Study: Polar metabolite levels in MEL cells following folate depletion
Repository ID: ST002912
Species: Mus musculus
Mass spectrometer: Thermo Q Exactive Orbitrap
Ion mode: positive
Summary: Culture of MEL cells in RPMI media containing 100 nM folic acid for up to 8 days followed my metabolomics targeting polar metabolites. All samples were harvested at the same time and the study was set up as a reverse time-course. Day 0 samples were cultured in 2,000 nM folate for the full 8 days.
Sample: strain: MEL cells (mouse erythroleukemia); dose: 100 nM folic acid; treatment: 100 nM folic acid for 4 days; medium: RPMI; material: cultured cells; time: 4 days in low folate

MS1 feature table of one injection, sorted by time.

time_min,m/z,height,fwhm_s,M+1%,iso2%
8.56,147.168,1.8e5,67,-,-
8.56,246.073,1.7e5,14,-,-
8.56,230.006,1.7e5,62,-,-
8.56,267.072,1.5e5,16,-,-
8.56,372.238,1.4e5,62,-,-
8.56,190.071,1.4e5,9,-,-
8.56,252.118,1.3e5,7,-,-
8.56,235.092,1.3e5,11,-,-
8.56,352.117,1.2e5,15,-,-
8.56,295.113,9.7e4,13,-,-
8.56,244.118,8.5e4,18,-,-
8.56,288.253,7.1e4,42,-,-
8.56,355.368,5.5e4,14,-,-
8.60,214.032,5.8e5,65,-,-
8.60,248.016,3.0e5,11,-,-
8.60,230.990,2.4e5,9,-,-
8.60,137.046,2.0e5,21,-,-
8.60,236.113,1.7e5,11,-,-
8.60,115.957,1.6e5,16,-,-
8.60,289.048,1.4e5,17,-,-
8.60,129.139,1.3e5,71,-,-
8.60,358.042,1.1e5,15,-,-
8.60,264.118,9.7e4,8,-,-
8.60,233.046,9.4e4,9,-,-
8.60,286.076,8.5e4,6,-,-
8.60,254.055,6.9e4,14,-,-
8.60,680.479,6.7e4,25,-,-
8.60,340.248,5.7e4,7,-,-
8.62,359.092,7.7e4,9,-,-
8.64,401.214,5.7e5,18,19,-
8.64,322.106,5.0e5,10,15,-
8.64,192.087,4.6e5,11,-,-
8.64,144.029,3.6e5,14,-,-
8.64,247.092,2.9e5,14,-,-
8.64,265.139,2.9e5,15,-,-
8.64,350.101,2.9e5,9,-,-
8.64,314.034,2.8e5,13,-,-
8.64,230.113,2.8e5,14,-,-
8.64,233.026,2.8e5,14,-,-
8.64,229.081,2.8e5,18,-,-
8.64,313.983,2.6e5,11,26,5
8.64,375.198,2.5e5,23,17,-
8.64,215.016,2.4e5,11,-,-
8.64,258.044,2.1e5,6,-,-
8.64,207.061,2.0e5,18,-,-
8.64,405.198,1.9e5,13,-,-
8.64,219.097,1.6e5,14,-,-
8.64,248.113,1.6e5,14,-,-
8.64,241.059,1.0e5,65,-,-
8.64,296.023,8.8e4,9,-,-
8.64,344.206,8.6e4,22,-,-
8.64,282.118,6.7e4,13,-,-
8.64,280.065,6.7e4,14,-,-
8.64,341.081,6.7e4,14,-,-
8.64,291.999,6.5e4,7,-,-
8.64,415.211,6.3e4,53,-,-
8.64,340.348,6.3e4,11,-,-
8.64,327.129,6.0e4,11,-,-
8.64,117.954,5.4e4,9,-,-
8.66,337.160,6.0e5,11,13,-
8.68,211.064,7.5e5,16,24,-
8.68,173.056,2.0e5,16,-,-
8.68,346.124,1.9e5,10,-,-
8.68,329.106,1.7e5,12,-,-
8.68,332.045,1.4e5,9,-,-
8.68,175.024,1.3e5,9,-,-
8.68,236.058,1.2e5,18,-,-
8.68,663.453,1.1e5,23,-,-
8.68,313.050,1.1e5,8,-,-
8.68,256.102,9.8e4,11,-,-
8.68,312.986,8.6e4,10,-,-
8.68,295.059,7.1e4,7,-,-
8.68,313.038,6.1e4,11,-,-
8.68,351.113,5.4e4,9,-,-
8.70,474.103,7.7e4,10,-,-
8.71,308.091,7.0e5,17,-,-
8.71,330.102,6.7e5,11,6,-
8.71,191.066,5.6e5,16,-,-
8.71,360.140,4.2e5,11,15,-
8.71,144.065,3.2e5,11,-,-
8.71,147.029,2.9e5,9,-,-
8.71,605.062,2.5e5,9,-,-
8.71,362.101,2.2e5,10,-,-
8.71,191.103,2.0e5,11,-,-
8.71,157.013,1.8e5,11,-,-
8.71,203.066,1.6e5,11,-,-
8.71,339.139,1.6e5,14,-,-
8.71,380.048,1.6e5,11,-,-
8.71,156.984,1.6e5,18,-,-
8.71,314.084,1.5e5,14,7,-
8.71,714.027,1.5e5,9,-,-
8.71,162.040,1.3e5,14,-,-
8.71,452.044,1.1e5,7,-,-
8.71,398.109,9.8e4,9,-,-
8.71,290.002,9.4e4,7,-,-
8.71,386.146,9.1e4,9,-,-
8.71,165.055,8.1e4,9,-,-
8.71,323.000,7.9e4,9,-,-
8.71,722.015,7.3e4,11,-,-
8.71,320.081,6.5e4,5,-,-
8.71,490.119,6.4e4,7,-,-
8.71,392.011,6.2e4,9,-,-
8.71,277.179,6.1e4,9,-,-
8.71,279.093,5.5e4,9,-,-
8.71,342.065,5.4e4,7,-,-
8.73,292.102,7.4e5,14,11,-
8.73,344.041,2.1e5,14,-,-
8.73,408.079,7.5e4,11,-,-
8.73,414.177,7.3e4,7,-,-
8.75,301.074,6.2e5,10,-,-
8.75,224.093,5.6e5,11,-,-
8.75,111.008,4.8e5,14,-,-
8.75,122.027,4.2e5,16,-,-
8.75,181.037,4.0e5,11,-,-
8.75,79.229,2.9e5,11,-,-
8.75,660.062,2.0e5,9,-,-
8.75,223.097,2.0e5,7,-,-
8.75,328.113,1.9e5,7,-,-
8.75,128.034,1.7e5,11,-,-
8.75,207.097,1.6e5,9,-,-
8.75,311.090,1.6e5,10,34,-
8.75,79.006,1.5e5,11,-,-
8.75,168.961,1.4e5,16,-,-
8.75,307.026,1.4e5,12,-,-
8.75,333.150,1.4e5,6,-,-
8.75,576.410,1.3e5,23,-,-
8.75,269.976,1.3e5,6,-,-
8.75,230.046,1.2e5,9,-,-
8.75,310.310,9.2e4,14,-,-
8.75,256.821,8.7e4,9,-,-
8.75,329.118,8.7e4,7,-,-
8.75,366.132,8.5e4,7,-,-
8.75,416.225,8.3e4,9,-,-
8.75,220.081,8.1e4,14,-,-
8.75,365.207,7.0e4,5,-,-
8.75,311.185,6.8e4,5,-,-
8.75,341.044,6.3e4,9,-,-
8.75,337.050,6.1e4,7,-,-
8.75,341.008,6.1e4,14,-,-
8.75,295.153,5.5e4,5,-,-
8.75,445.054,5.5e4,7,-,-
8.77,355.171,1.3e5,7,-,-
8.77,339.047,1.2e5,9,-,-
8.79,721.054,6.9e5,14,-,-
8.79,391.052,6.6e5,11,-,-
8.79,162.076,5.7e5,11,-,-
8.79,85.028,5.5e5,9,-,-
8.79,127.039,5.5e5,9,-,-
8.79,163.060,3.8e5,11,-,-
8.79,395.046,3.7e5,10,-,-
8.79,114.055,3.7e5,9,-,-
8.79,289.041,3.1e5,12,-,-
8.79,97.028,2.8e5,7,-,-
8.79,495.062,2.7e5,6,-,-
8.79,79.007,2.6e5,11,-,-
8.79,329.005,1.8e5,7,-,-
8.79,397.044,1.4e5,5,-,-
8.79,79.673,1.4e5,11,-,-
8.79,358.170,1.3e5,6,-,-
8.79,345.002,1.2e5,15,-,-
8.79,458.236,1.1e5,7,-,-
8.79,335.094,8.8e4,7,-,-
8.81,332.146,5.3e5,14,-,-
8.81,330.139,4.4e5,12,-,-
8.81,383.115,3.8e5,7,-,-
8.81,389.056,2.8e5,10,-,-
8.81,466.057,1.4e5,8,-,-
8.81,311.108,1.4e5,5,-,-
8.83,501.053,7.8e5,12,-,-
8.83,497.059,7.7e5,6,-,-
8.83,164.085,7.2e5,20,-,-
8.83,393.050,6.1e5,12,-,-
8.83,257.975,6.0e5,7,-,-
8.83,414.064,5.1e5,6,-,-
8.83,518.038,4.6e5,7,-,-
8.83,549.136,4.5e5,9,-,-
8.83,107.065,3.9e5,11,-,-
8.83,102.128,3.3e5,14,-,-
8.85,422.050,4.5e5,8,-,-
8.85,524.136,3.2e5,9,-,-
8.85,468.141,2.3e5,7,-,-
8.87,256.197,7.0e5,4,-,-
8.87,260.044,6.3e5,4,-,-
8.87,304.586,5.5e5,9,-,-
8.87,387.083,5.4e5,7,-,-
8.87,385.153,4.8e5,9,-,-
8.87,388.080,3.1e5,9,-,-
8.87,457.139,3.0e5,7,-,-
8.87,447.050,2.7e5,7,-,-
8.87,412.117,2.6e5,6,-,-
8.88,261.174,7.3e5,16,-,-
8.88,305.585,1.7e5,9,-,-
8.88,318.077,1.3e5,11,-,-
8.90,166.063,6.3e5,14,-,-
8.90,273.094,5.0e5,4,-,-
8.90,86.095,3.8e5,16,-,-
8.90,397.646,3.4e5,7,-,-
8.90,457.125,3.1e5,7,-,-
8.90,494.101,2.6e5,14,-,-
8.92,522.202,7.6e5,10,-,-
8.92,344.072,6.5e5,12,-,-
8.92,343.076,9.9e4,9,-,-
8.94,277.084,6.1e5,6,-,-
8.94,469.197,4.5e5,12,-,-
8.94,443.168,3.6e5,12,-,-
8.94,297.068,3.0e5,12,-,-
8.94,526.197,3.0e5,7,-,-
8.98,133.063,7.5e5,16,-,-
8.98,396.157,6.3e5,10,-,-
8.98,258.244,4.4e5,7,-,-
8.98,147.168,4.3e5,11,-,-
8.98,135.096,3.8e5,11,-,-
8.98,384.065,3.7e5,11,-,-
8.98,258.051,3.5e5,15,-,-
8.98,279.158,2.8e5,10,-,-
8.98,302.071,2.7e5,5,-,-
9.00,258.063,6.0e5,19,-,-
9.02,71.073,5.2e5,7,-,-
9.02,302.063,3.1e5,7,-,-
9.02,102.128,2.7e5,43,-,-
9.03,405.208,5.1e5,16,-,-
9.05,132.025,3.4e5,14,-,-
9.05,318.076,1.4e5,5,-,-
9.05,524.134,1.3e5,7,-,-
9.09,230.096,6.5e5,16,-,-
9.09,83.060,5.4e5,11,-,-
9.09,343.153,5.3e5,11,-,-
9.09,130.159,3.9e5,43,-,-
9.09,194.084,3.5e5,23,-,-
9.09,114.091,2.5e5,32,-,-
9.09,258.251,2.0e5,7,-,-
9.09,75.100,2.0e5,16,-,-
9.09,320.115,1.9e5,11,-,-
9.09,328.186,1.8e5,7,-,-
9.09,340.153,1.5e5,7,-,-
9.09,333.086,1.4e5,5,-,-
9.09,420.331,1.2e5,18,-,-
9.09,431.383,1.2e5,14,-,-
9.11,258.148,9.9e4,9,-,-
9.11,364.702,6.4e4,11,53,-
9.13,132.072,5.4e5,14,-,-
9.13,203.053,5.2e5,14,-,-
9.13,370.052,4.2e5,13,-,-
9.13,276.195,4.0e5,22,-,-
9.13,89.107,3.7e5,18,-,-
9.13,232.042,3.2e5,14,-,-
9.13,172.116,3.0e5,30,-,-
9.13,126.102,2.9e5,9,-,-
9.13,279.159,2.3e5,27,-,-
9.13,273.253,2.1e5,18,-,-
9.13,335.094,2.0e5,10,-,-
9.13,244.191,1.8e5,16,-,-
9.13,436.342,1.7e5,18,-,-
9.13,164.091,1.6e5,9,-,-
9.13,345.078,1.5e5,20,-,-
9.13,307.026,1.5e5,7,-,-
9.13,393.290,1.2e5,30,-,-
9.13,500.178,1.2e5,7,-,-
9.13,414.064,1.0e5,5,-,-
9.13,313.143,1.0e5,14,-,-
9.13,386.146,9.8e4,9,-,-
9.13,259.397,8.9e4,9,-,-
9.13,438.379,8.9e4,7,-,-
9.13,391.101,7.6e4,7,-,-
9.13,526.431,7.3e4,9,-,-
9.13,409.183,7.0e4,23,-,-
9.13,322.107,6.8e4,5,-,-
9.13,472.239,6.6e4,7,-,-
9.13,532.384,6.1e4,16,-,-
9.13,351.068,5.6e4,7,-,-
9.15,398.110,1.5e5,10,-,-
9.15,350.121,1.3e5,14,-,-
9.17,209.077,5.0e5,30,-,-
9.17,158.165,4.9e5,20,-,-
9.17,190.107,4.0e5,20,-,-
9.17,261.108,3.7e5,17,-,-
9.17,154.044,2.8e5,16,-,-
9.17,214.032,2.8e5,11,-,-
9.17,302.071,2.2e5,11,-,-
9.17,234.077,2.2e5,9,-,-
9.17,132.102,1.9e5,32,-,-
9.17,353.120,1.8e5,10,-,-
9.17,377.203,1.8e5,9,29,-
9.17,284.079,1.4e5,18,-,-
9.17,129.139,1.2e5,9,-,-
9.17,482.405,8.6e4,9,-,-
9.17,399.187,8.6e4,9,-,-
9.17,313.175,7.6e4,7,-,-
9.17,301.074,6.9e4,7,-,-
9.17,300.645,6.5e4,5,-,-
9.17,428.275,6.4e4,7,-,-
9.17,332.330,6.2e4,7,-,-
9.17,358.047,6.1e4,7,-,-
9.17,372.238,6.1e4,9,-,-
9.17,467.136,6.0e4,7,-,-
9.17,281.175,5.9e4,5,-,-
9.17,384.149,5.4e4,7,-,-
9.17,330.264,5.3e4,7,-,-
9.18,320.090,7.5e5,18,12,3
9.18,426.047,1.6e5,8,-,-
9.18,342.073,8.7e4,11,-,-
9.20,383.399,2.7e5,11,24,-
9.20,258.220,2.1e5,7,-,-
9.20,469.070,1.9e5,14,-,-
9.20,124.087,1.7e5,27,-,-
9.20,146.045,1.5e5,32,-,-
9.20,252.144,1.3e5,14,-,-
9.20,258.003,1.1e5,7,-,-
9.20,471.231,7.1e4,8,-,-
9.20,330.148,7.0e4,6,-,-
9.20,352.320,6.8e4,14,-,-
9.20,386.026,6.7e4,9,-,-
9.20,311.185,5.8e4,7,-,-
9.24,235.634,4.3e5,14,-,-
9.24,189.123,3.5e5,14,-,-
9.24,428.036,3.2e5,9,18,-
9.24,128.107,3.0e5,23,-,-
9.24,694.125,2.8e5,14,-,-
9.24,284.196,2.8e5,17,-,-
9.24,172.133,2.7e5,23,-,-
9.24,253.103,2.4e5,14,-,-
9.24,158.154,2.2e5,16,-,-
9.24,358.163,2.1e5,10,-,-
9.24,470.260,2.0e5,11,11,-
9.24,208.045,1.6e5,18,-,-
9.24,233.113,1.5e5,16,-,-
9.24,465.106,1.1e5,9,-,-
9.24,375.134,1.0e5,7,-,-
9.24,150.112,8.1e4,9,-,-
9.24,364.117,6.9e4,7,-,-
9.24,289.248,6.6e4,7,-,-
9.24,266.122,6.6e4,7,-,-
9.24,387.152,6.5e4,9,-,-
9.24,416.373,5.9e4,7,-,-
9.24,266.115,5.8e4,5,-,-
9.24,324.217,5.5e4,11,-,-
9.28,136.062,6.8e5,43,-,-
9.28,309.048,5.3e5,10,15,-
9.28,147.067,4.7e5,14,-,-
9.28,88.076,4.7e5,29,-,-
9.28,73.901,3.9e5,11,-,-
9.28,159.149,3.0e5,25,-,-
9.28,329.145,3.0e5,16,-,-
9.28,866.913,2.5e5,9,-,-
9.28,296.043,2.5e5,17,-,-
9.28,190.035,2.2e5,27,-,-
9.28,327.008,2.2e5,11,-,-
9.28,702.068,1.7e5,11,-,-
9.28,277.199,1.7e5,6,-,-
9.28,524.057,1.7e5,9,9,-
9.28,147.031,1.6e5,9,-,-
9.28,265.139,1.4e5,9,-,-
9.28,339.264,1.2e5,14,-,-
9.28,384.548,1.2e5,7,-,-
9.28,488.358,1.2e5,7,-,-
9.28,339.345,1.1e5,14,-,-
9.28,331.029,1.1e5,11,-,-
9.28,417.040,1.1e5,7,-,-
9.28,358.201,1.1e5,7,-,-
9.28,272.171,9.9e4,11,-,-
9.28,304.161,9.3e4,9,-,-
9.28,314.054,8.8e4,11,-,-
9.28,341.100,8.6e4,9,-,-
9.28,415.212,8.4e4,7,-,-
9.28,437.344,8.1e4,7,-,-
9.28,272.053,7.7e4,9,-,-
9.28,311.269,7.6e4,7,-,-
9.28,389.166,7.4e4,7,-,-
9.28,331.142,7.3e4,9,-,-
9.28,310.086,7.2e4,11,-,-
9.28,395.049,7.1e4,7,-,-
9.28,512.415,6.7e4,7,-,-
9.30,542.068,7.7e5,10,23,-
9.30,278.032,5.1e5,16,4,-
9.30,442.127,2.9e5,8,11,-
9.30,382.115,1.7e5,8,-,-
9.30,335.063,7.7e4,9,-,-
9.30,295.102,7.6e4,14,-,-
9.32,298.039,7.8e5,6,2,-
9.32,374.130,4.7e5,14,-,-
9.32,265.111,3.3e5,9,-,-
9.32,147.018,3.1e5,9,-,-
9.32,281.061,3.0e5,9,4,5
9.32,675.105,2.9e5,11,-,-
9.32,185.032,2.2e5,11,-,-
9.32,256.013,2.1e5,13,-,-
9.32,385.171,2.1e5,15,-,-
9.32,110.027,2.0e5,18,-,-
9.32,214.180,1.7e5,16,-,-
9.32,367.150,1.6e5,15,-,-
9.32,282.040,1.6e5,8,-,-
9.32,415.042,1.4e5,18,-,-
9.32,536.165,1.3e5,7,-,-
9.32,263.002,1.2e5,7,-,-
9.32,390.096,1.1e5,14,-,-
9.32,300.201,9.5e4,7,-,-
9.32,358.980,9.4e4,11,-,-
9.32,269.211,9.3e4,7,-,-
9.32,467.054,9.2e4,9,-,-
9.32,297.057,8.6e4,16,-,-
